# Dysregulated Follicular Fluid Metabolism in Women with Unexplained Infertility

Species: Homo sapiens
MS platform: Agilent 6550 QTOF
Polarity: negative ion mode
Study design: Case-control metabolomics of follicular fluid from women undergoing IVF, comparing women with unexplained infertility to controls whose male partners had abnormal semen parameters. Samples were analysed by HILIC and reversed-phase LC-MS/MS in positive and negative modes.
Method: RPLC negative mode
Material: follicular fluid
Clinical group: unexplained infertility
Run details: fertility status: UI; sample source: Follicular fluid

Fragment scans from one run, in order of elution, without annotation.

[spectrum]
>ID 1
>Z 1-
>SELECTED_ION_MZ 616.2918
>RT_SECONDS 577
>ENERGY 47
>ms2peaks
[111.0239, 1878]; [140.0109, 1841]; [160.0043, 2334]; [183.0019, 2566]; [230.9874, 2583]; [241.0077, 4145]; [242.0524, 2218]; [268.0295, 1510]; [271.0150, 2729]; [277.2522, 3325];
[280.9815, 1764]; [283.2647, 9999]; [284.2605, 2018]; [290.9902, 1850]; [297.1880, 2450]; [303.2269, 2372]; [331.2643, 3547]; [335.2897, 1651]; [337.9858, 2746]; [342.9680, 1572];
[351.0061, 2167]; [352.9881, 2228]; [354.9788, 2447]; [358.9506, 1744]; [367.0175, 1699]; [391.0140, 1752]; [412.9755, 4177]; [414.9868, 3078]; [422.9851, 2076]; [428.0115, 1629];
[468.9933, 1666]; [470.9827, 1717]; [474.9928, 1728]; [479.0157, 1727]; [506.9849, 2026]; [578.9724, 1634]

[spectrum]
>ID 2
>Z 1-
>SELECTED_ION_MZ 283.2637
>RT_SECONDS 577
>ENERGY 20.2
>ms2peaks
[116.9933, 382]; [121.8644, 79]; [128.9850, 253]; [139.0279, 185]; [139.0854, 195]; [146.8659, 171]; [148.9994, 378]; [156.9808, 369]; [180.9873, 320]; [182.9837, 521];
[184.9767, 310]; [195.0028, 134]; [206.9866, 138]; [212.0366, 268]; [216.9475, 274]; [216.9885, 377]; [220.9844, 56]; [226.9955, 270]; [232.9998, 442]; [239.0389, 135];
[239.2389, 788]; [240.0308, 912]; [244.9950, 433]; [245.9849, 377]; [246.9963, 228]; [262.9845, 615]; [265.0268, 213]; [266.9807, 521]; [283.2646, 9999]

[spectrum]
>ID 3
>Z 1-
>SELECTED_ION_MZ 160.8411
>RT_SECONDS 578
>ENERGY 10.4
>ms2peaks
[118.0097, 4050]; [118.0301, 4191]; [118.9270, 6406]; [160.8399, 9999]

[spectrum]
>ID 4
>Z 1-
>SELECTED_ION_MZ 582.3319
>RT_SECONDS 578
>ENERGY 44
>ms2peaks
[152.9964, 449]; [168.0425, 764]; [224.0681, 1144]; [242.0802, 376]; [307.2636, 3369]; [308.2669, 566]; [309.2794, 9999]; [310.2833, 2475]

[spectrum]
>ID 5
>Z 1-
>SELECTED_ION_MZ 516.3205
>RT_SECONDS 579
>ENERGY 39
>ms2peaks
[104.9742, 716]; [113.0216, 607]; [130.0840, 693]; [142.9931, 425]; [152.9929, 535]; [160.9845, 468]; [168.0422, 9999]; [171.0982, 509]; [184.9867, 546]; [232.9850, 478];
[239.2342, 1307]; [241.2166, 1714]; [242.2179, 555]; [248.9820, 417]; [263.0099, 448]; [271.0007, 444]; [277.2119, 432]; [281.2509, 479]; [293.2344, 445]; [295.2614, 668];
[297.2458, 420]; [306.9862, 404]; [325.9701, 472]; [326.9665, 516]; [328.9839, 765]; [334.9900, 487]; [340.9903, 425]; [350.9874, 724]; [365.3206, 442]; [377.2461, 2361];
[378.2453, 634]; [426.9111, 414]; [466.2543, 547]; [466.3268, 6606]; [467.3346, 2087]; [480.0146, 439]

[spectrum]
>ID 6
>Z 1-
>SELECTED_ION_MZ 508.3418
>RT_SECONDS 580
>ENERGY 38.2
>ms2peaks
[168.0420, 431]; [224.0698, 818]; [283.2648, 9999]; [284.2672, 1839]

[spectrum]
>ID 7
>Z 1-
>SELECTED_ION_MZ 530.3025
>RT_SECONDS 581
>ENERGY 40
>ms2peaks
[152.9958, 514]; [168.0433, 393]; [224.0701, 1138]; [255.2331, 9999]; [256.2356, 2544]

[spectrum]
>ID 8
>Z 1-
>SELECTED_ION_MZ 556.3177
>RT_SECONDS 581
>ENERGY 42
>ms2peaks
[168.0428, 358]; [224.0692, 867]; [283.2645, 9999]; [284.2680, 1665]

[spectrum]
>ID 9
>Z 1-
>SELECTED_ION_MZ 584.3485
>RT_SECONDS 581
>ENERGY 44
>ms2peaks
[152.9965, 467]; [168.0435, 827]; [224.0689, 860]; [309.2798, 9999]; [310.2825, 2502]

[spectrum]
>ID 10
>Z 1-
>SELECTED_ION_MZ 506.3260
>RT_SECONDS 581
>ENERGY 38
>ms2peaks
[168.0424, 510]; [224.0690, 748]; [283.2646, 9999]; [284.2675, 2132]

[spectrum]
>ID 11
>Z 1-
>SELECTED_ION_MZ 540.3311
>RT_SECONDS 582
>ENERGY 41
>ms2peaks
[122.9840, 304]; [125.0840, 325]; [152.9964, 810]; [168.0196, 370]; [168.0432, 5253]; [177.0334, 351]; [224.0693, 2292]; [225.0706, 313]; [255.2324, 9999]; [256.2351, 1053];
[267.2319, 333]; [267.2703, 826]; [268.2706, 451]; [269.2474, 2580]; [279.0191, 366]; [283.2685, 431]; [332.9922, 302]; [403.2620, 1897]; [404.2566, 392]; [421.2671, 421];
[492.3440, 4348]; [493.2940, 419]; [493.3496, 1516]

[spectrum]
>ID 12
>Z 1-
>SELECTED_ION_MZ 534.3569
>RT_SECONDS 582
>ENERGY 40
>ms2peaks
[152.9956, 579]; [168.0419, 772]; [224.0675, 889]; [257.2417, 823]; [309.2300, 360]; [309.2788, 9999]; [310.2818, 2514]; [311.2853, 322]

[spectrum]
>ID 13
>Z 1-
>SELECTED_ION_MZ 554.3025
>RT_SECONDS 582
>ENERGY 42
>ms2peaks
[168.0421, 402]; [224.0684, 894]; [279.2324, 341]; [281.2476, 746]; [283.2644, 9999]

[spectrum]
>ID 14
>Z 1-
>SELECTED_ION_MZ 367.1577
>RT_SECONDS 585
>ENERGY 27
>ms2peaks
[130.0882, 2380]; [149.0927, 3125]; [150.1036, 1535]; [154.9804, 835]; [159.0600, 818]; [161.1358, 831]; [170.9861, 887]; [185.1429, 1086]; [190.9919, 986]; [192.9897, 1183];
[198.9948, 1603]; [205.1620, 2805]; [206.0108, 1002]; [206.9876, 1206]; [214.9928, 945]; [217.9847, 966]; [240.9877, 1477]; [244.9866, 870]; [251.9902, 722]; [254.2455, 908];
[272.9954, 756]; [278.9834, 2355]; [280.9557, 1011]; [281.1204, 991]; [281.2857, 1159]; [309.0009, 844]; [312.1685, 1042]; [324.3329, 842]; [325.3295, 704]; [328.9748, 1421];
[329.0199, 770]; [330.9799, 936]; [340.9854, 1277]; [352.0328, 722]; [363.9648, 1916]; [367.1575, 9999]

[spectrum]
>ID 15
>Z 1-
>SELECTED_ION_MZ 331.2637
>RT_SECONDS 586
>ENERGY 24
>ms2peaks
[108.9934, 3568]; [109.0631, 6553]; [111.0166, 3290]; [116.9960, 8522]; [144.9892, 7235]; [160.9732, 3454]; [166.9837, 3206]; [167.1035, 6880]; [168.9562, 6837]; [181.0300, 4054];
[182.9871, 6052]; [187.0004, 8532]; [187.0834, 6837]; [196.9957, 3568]; [200.9991, 3424]; [205.9959, 3636]; [214.9672, 3846]; [216.9840, 8287]; [228.9768, 9999]; [229.0179, 3484];
[242.9798, 4634]; [246.9856, 3525]; [249.0192, 3563]; [250.9632, 3211]; [252.9917, 4607]; [253.1578, 4108]; [254.9950, 3304]; [256.9890, 3732]; [266.9837, 8494]; [273.0120, 5182];
[290.9787, 3388]; [291.9889, 3953]; [292.9911, 4997]; [312.9623, 3222]; [313.0067, 5275]; [314.9796, 4005]

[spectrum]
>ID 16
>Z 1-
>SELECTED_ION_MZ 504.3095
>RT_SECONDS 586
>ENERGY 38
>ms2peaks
[152.9956, 309]; [168.0421, 530]; [224.0689, 864]; [281.2481, 507]; [283.2639, 9999]

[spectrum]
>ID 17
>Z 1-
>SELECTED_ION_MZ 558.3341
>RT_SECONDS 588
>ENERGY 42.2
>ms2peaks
[224.0689, 1105]; [283.2644, 9999]; [284.2684, 2286]

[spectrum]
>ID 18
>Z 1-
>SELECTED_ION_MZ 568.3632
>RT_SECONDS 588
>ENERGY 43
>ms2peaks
[152.9933, 548]; [168.0416, 688]; [224.0675, 1069]; [283.2646, 9999]; [284.2669, 2239]

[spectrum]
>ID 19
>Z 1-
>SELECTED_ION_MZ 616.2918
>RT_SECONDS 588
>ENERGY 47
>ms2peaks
[124.0078, 7738]; [152.9939, 7587]; [154.8985, 3601]; [154.9934, 2171]; [164.9765, 2397]; [168.0281, 3327]; [182.9847, 2973]; [188.9906, 3391]; [192.9845, 2429]; [224.0599, 5869];
[228.9882, 2278]; [239.1251, 2754]; [241.0076, 2766]; [261.0045, 2073]; [282.9737, 3198]; [283.2631, 9999]; [284.2698, 3613]; [312.9820, 2367]; [329.0388, 2634]; [343.9912, 2734];
[354.9396, 2724]; [383.0186, 3676]; [392.9420, 2248]; [395.9357, 3752]; [395.9798, 2783]; [401.9537, 1993]; [414.9802, 3757]; [422.0033, 3430]; [447.9824, 1897]; [453.0017, 4628];
[459.9738, 3401]; [464.9758, 3112]; [476.9679, 2159]; [488.9758, 2383]; [499.9875, 2152]; [510.3384, 2842]

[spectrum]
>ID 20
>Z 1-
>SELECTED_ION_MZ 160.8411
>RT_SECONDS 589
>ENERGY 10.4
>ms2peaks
[114.9974, 735]; [118.0284, 4550]; [118.0513, 324]; [143.0014, 831]; [160.8405, 9999]

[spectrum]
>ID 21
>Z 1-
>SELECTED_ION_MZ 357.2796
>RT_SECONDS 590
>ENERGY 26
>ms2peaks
[109.0624, 2507]; [115.9078, 2905]; [121.0247, 2420]; [144.9930, 2800]; [149.0168, 3303]; [153.1230, 5703]; [157.1234, 2447]; [164.9948, 2617]; [171.0060, 3098]; [174.9994, 2257];
[179.0116, 4980]; [191.0026, 4799]; [192.9911, 5302]; [212.9948, 2353]; [224.9970, 4865]; [242.9851, 2636]; [251.0127, 3745]; [254.9842, 7074]; [256.9991, 2632]; [262.9865, 6323];
[266.9564, 2890]; [266.9816, 4331]; [267.9765, 4326]; [268.9995, 3508]; [270.9734, 2744]; [276.9928, 3523]; [278.9917, 3767]; [280.9685, 2448]; [299.0156, 3991]; [300.9905, 6742];
[316.9824, 2422]; [318.9732, 3679]; [324.0053, 2315]; [330.9734, 3576]; [340.9866, 2292]; [357.2834, 9999]

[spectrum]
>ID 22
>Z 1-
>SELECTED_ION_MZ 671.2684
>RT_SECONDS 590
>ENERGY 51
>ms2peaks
[101.0233, 1622]; [115.0165, 2170]; [122.9845, 2420]; [125.0512, 1836]; [142.8766, 1542]; [146.8653, 9999]; [148.8616, 6777]; [152.9878, 1933]; [210.9956, 2676]; [237.1131, 2243];
[256.9671, 1665]; [256.9987, 1742]; [268.9924, 1362]; [272.9956, 1792]; [296.9908, 2066]; [305.0038, 1715]; [314.9500, 1909]; [340.9984, 1959]; [342.9781, 1775]; [348.9907, 2062];
[352.9934, 1765]; [354.9788, 2135]; [376.9585, 2741]; [378.9680, 1349]; [380.9929, 1874]; [382.9924, 1592]; [386.9891, 1667]; [388.9995, 1763]; [406.9970, 1357]; [410.9966, 2137];
[421.9754, 1450]; [426.9827, 1987]; [428.9768, 1322]; [502.9901, 1368]; [514.9617, 1516]; [546.9926, 1322]

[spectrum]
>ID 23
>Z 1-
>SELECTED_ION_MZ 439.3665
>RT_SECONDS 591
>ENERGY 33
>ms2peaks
[113.0916, 522]; [113.0994, 479]; [139.1131, 746]; [141.0755, 425]; [141.0902, 378]; [141.1255, 1648]; [152.9952, 494]; [158.8445, 362]; [159.1024, 413]; [160.8427, 744];
[162.8368, 637]; [164.0693, 468]; [167.1078, 339]; [171.1038, 482]; [185.1169, 9999]; [186.1221, 832]; [187.1329, 661]; [215.1623, 510]; [253.0580, 330]; [266.9866, 348];
[279.2311, 1565]; [280.2367, 568]; [281.2477, 2386]; [282.2512, 620]; [297.2434, 2087]; [303.2346, 539]; [305.2500, 396]; [309.2413, 1034]; [351.3163, 365]; [369.9336, 392];
[383.2936, 680]; [395.3502, 375]; [421.0027, 443]; [421.3176, 503]; [435.9657, 357]; [439.3713, 831]

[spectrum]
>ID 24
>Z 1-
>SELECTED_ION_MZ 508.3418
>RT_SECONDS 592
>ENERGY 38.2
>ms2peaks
[168.0413, 411]; [224.0714, 742]; [283.2653, 9999]; [284.2676, 1905]

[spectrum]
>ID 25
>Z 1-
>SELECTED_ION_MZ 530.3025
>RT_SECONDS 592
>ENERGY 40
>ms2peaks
[152.9943, 401]; [168.0413, 525]; [224.0677, 1092]; [242.0800, 310]; [255.2328, 9999]; [256.2354, 1893]; [309.2796, 567]

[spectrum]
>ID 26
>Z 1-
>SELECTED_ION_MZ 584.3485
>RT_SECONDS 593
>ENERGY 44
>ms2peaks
[152.9964, 376]; [168.0431, 450]; [224.0700, 1086]; [309.2793, 9999]; [310.2832, 2119]; [311.2933, 505]

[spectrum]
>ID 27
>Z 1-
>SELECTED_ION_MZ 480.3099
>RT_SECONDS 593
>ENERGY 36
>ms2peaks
[152.9947, 754]; [168.0411, 743]; [224.0686, 1341]; [255.2330, 9999]; [256.2371, 1710]; [257.2357, 332]; [283.2617, 575]

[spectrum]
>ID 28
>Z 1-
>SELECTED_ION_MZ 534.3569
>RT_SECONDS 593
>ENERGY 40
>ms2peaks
[118.9921, 353]; [152.9940, 957]; [168.0424, 976]; [171.0993, 337]; [178.1330, 315]; [196.0354, 406]; [224.0683, 1396]; [242.0747, 373]; [274.9877, 305]; [309.2801, 9999];
[310.2832, 2240]; [311.2930, 737]; [313.2401, 366]; [333.2800, 356]; [337.3088, 639]; [445.9988, 341]; [447.3600, 345]; [457.3958, 347]; [475.4166, 861]; [501.3911, 467];
[519.4081, 1435]

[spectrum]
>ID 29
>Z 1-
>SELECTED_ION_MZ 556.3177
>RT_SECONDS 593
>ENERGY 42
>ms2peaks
[168.0422, 347]; [224.0687, 967]; [283.2645, 9999]; [284.2672, 1750]

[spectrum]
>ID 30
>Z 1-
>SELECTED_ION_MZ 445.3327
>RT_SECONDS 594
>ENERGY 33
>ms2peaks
[106.0421, 3093]; [108.9897, 1673]; [120.9860, 1897]; [127.1133, 1947]; [130.9807, 2413]; [149.0626, 1661]; [162.8383, 9999]; [164.8328, 5302]; [178.9924, 1894]; [181.1233, 2763];
[198.9999, 1636]; [205.1575, 1883]; [207.9900, 1942]; [216.9887, 1948]; [223.1632, 1567]; [242.9873, 2412]; [278.9822, 1819]; [282.9883, 2012]; [290.9844, 2700]; [300.9883, 3288];
[304.0055, 2146]; [325.0072, 1935]; [328.9838, 1566]; [346.9925, 2649]; [367.0038, 2134]; [378.9772, 1737]; [401.3416, 6987]; [402.3488, 3454]; [403.3025, 2342]; [403.3602, 7206];
[404.3608, 3049]; [405.3345, 2104]; [408.9803, 2871]; [410.9752, 1767]; [430.3411, 2544]; [445.3292, 2302]
